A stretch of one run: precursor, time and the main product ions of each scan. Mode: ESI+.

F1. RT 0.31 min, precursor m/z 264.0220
peak_mz|intensity
164.930|13
145.068|8
144.063|100
142.948|30
124.937|6

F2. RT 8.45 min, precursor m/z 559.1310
peak_mz|intensity
559.131|100
373.096|2
362.029|2
358.065|4
357.069|14
357.028|3
356.068|4
355.074|6
302.060|4
301.059|6
300.064|4
299.063|7
287.006|6
285.011|3
283.048|2
281.048|3
227.040|6
226.044|3
225.046|8
224.068|5
223.062|12
135.002|2

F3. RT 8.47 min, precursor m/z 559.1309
peak_mz|intensity
559.132|100
358.079|3
357.069|16
356.073|4
355.069|4
301.061|9
300.064|4
299.065|8
287.007|4
285.006|4
227.037|4
226.044|7
225.049|7
224.064|4
223.061|7

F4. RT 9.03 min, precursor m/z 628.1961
peak_mz|intensity
429.093|10
373.090|6
372.101|9
371.102|22
360.029|8
359.029|31
357.068|18
356.071|39
355.070|100
301.060|9
300.063|18
299.061|57
297.083|9
286.010|12
285.010|43
281.050|11
267.000|7
226.045|6
225.043|29
224.065|12
223.064|61
167.057|9

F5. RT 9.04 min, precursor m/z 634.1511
peak_mz|intensity
634.148|100
374.109|5
373.101|11
361.027|9
359.067|9
358.067|22
357.068|19
356.071|17
355.072|8
302.062|5
301.060|15
300.065|8
299.057|8
288.007|5
287.008|11
285.012|6
227.040|5
226.043|5
225.058|13
224.063|9
223.064|20
149.045|5

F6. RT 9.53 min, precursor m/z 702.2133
peak_mz|intensity
445.121|7
430.091|7
429.091|17
372.101|10
371.101|23
361.027|10
360.029|11
359.030|39
357.069|14
356.069|33
355.070|100
341.022|7
301.062|12
300.064|15
299.062|54
297.083|8
286.010|9
285.010|33
281.051|10
225.044|18
223.064|43
167.057|9

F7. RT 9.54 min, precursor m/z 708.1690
peak_mz|intensity
708.170|100
432.083|3
431.085|3
373.101|3
362.024|3
361.027|7
360.037|4
359.034|4
358.067|6
357.067|10
356.071|6
355.071|5
301.061|5
300.065|3
299.064|5
226.053|3
225.049|3
224.059|4
223.065|8

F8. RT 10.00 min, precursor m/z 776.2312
peak_mz|intensity
446.120|9
445.119|9
430.092|9
429.087|21
372.105|14
371.103|31
360.029|14
359.030|42
358.071|8
357.067|19
356.070|38
355.071|100
301.062|10
300.066|18
299.062|57
297.080|9
285.010|21
281.051|13
225.043|15
223.064|30
167.055|9
149.042|8

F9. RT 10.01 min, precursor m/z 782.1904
peak_mz|intensity
782.188|100
432.076|7
373.096|17
362.023|9
361.025|13
360.033|10
359.067|8
358.068|19
357.064|33
356.068|8
355.068|17
301.062|13
300.061|11
299.063|10
286.008|5
285.005|7
284.811|8
283.060|5
281.051|7
227.047|5
225.037|6
223.065|13

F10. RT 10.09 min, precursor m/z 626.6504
peak_mz|intensity
625.029|8
624.034|74
623.032|100
622.026|3
560.019|3
559.018|7
542.008|9
541.005|16
540.005|5
479.990|3
478.994|10
477.986|6
456.988|4
413.975|4
393.961|3
331.948|4
190.902|4

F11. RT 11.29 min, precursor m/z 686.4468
peak_mz|intensity
686.451|100
684.445|4
671.115|3
670.778|3
226.950|3

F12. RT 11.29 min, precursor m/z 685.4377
peak_mz|intensity
685.437|100
475.289|4

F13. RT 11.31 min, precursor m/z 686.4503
peak_mz|intensity
686.449|100
671.460|4
671.117|7
670.781|9
533.334|4
475.286|4

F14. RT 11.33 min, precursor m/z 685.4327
peak_mz|intensity
685.437|100
671.112|45
670.780|23
533.329|16
481.313|15
475.292|16
417.240|14

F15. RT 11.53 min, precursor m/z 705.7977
peak_mz|intensity
705.802|100
690.465|6
690.128|7
226.951|5

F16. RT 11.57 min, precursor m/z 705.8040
peak_mz|intensity
705.799|100
690.470|8
690.125|5

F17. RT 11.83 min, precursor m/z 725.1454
peak_mz|intensity
725.149|100
709.817|6
709.469|6
423.273|5
158.964|4

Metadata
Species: Malus domestica
Acquired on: maXis
Preparation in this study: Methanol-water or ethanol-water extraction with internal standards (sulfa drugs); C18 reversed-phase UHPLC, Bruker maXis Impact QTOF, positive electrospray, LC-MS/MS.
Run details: material: apple skin
Accession: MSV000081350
